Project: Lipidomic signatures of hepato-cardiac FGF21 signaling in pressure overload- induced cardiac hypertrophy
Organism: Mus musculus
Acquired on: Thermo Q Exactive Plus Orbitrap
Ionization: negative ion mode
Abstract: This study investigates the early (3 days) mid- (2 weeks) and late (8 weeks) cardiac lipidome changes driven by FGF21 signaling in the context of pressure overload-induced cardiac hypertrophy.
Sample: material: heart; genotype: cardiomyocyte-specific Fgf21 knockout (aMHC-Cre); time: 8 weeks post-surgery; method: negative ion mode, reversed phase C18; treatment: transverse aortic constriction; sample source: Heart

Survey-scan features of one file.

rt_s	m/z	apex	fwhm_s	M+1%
967	321.0182	7.9e4	199	-
967	395.0156	6.7e4	26	-
968	625.0504	8.2e4	56	-
969	206.9417	2.6e5	15	-
969	353.2164	6.1e4	89	-
970	158.8919	3.0e5	13	-
970	164.8880	1.0e5	16	-
970	238.9321	6.5e4	14	-
970	399.0271	6.4e4	16	-
970	595.0230	6.0e4	49	-
970	235.9305	5.9e4	13	-
971	266.1515	7.0e4	121	-
971	274.9960	6.9e4	59	-
971	180.9908	6.2e4	15	-
972	709.6477	8.1e4	18	-
973	221.1290	3.0e5	60	-
973	730.6197	2.3e5	5	-
973	253.1194	1.5e5	61	-
973	610.5617	1.1e5	7	-
973	190.0864	1.0e5	59	-
973	582.5306	8.7e4	5	-
973	205.0975	6.9e4	69	-
973	217.0977	6.2e4	30	-
973	165.0658	6.0e4	76	-
974	265.1560	6.7e4	18	-
974	207.0768	6.7e4	37	-
974	215.0820	6.0e4	18	-
975	297.2439	6.3e4	25	-
975	697.0510	5.8e4	24	-
976	209.0036	7.3e4	24	-
976	507.0285	6.3e4	11	-
977	413.0061	7.2e4	42	-
977	319.0027	7.6e4	187	-
977	481.0305	5.9e4	13	-
979	208.8485	2.8e5	15	-
979	201.8013	1.1e5	18	-
980	192.8554	3.8e5	7	-
980	211.8494	2.7e5	32	-
980	163.8392	2.3e5	6	-
980	243.9530	1.7e5	6	-
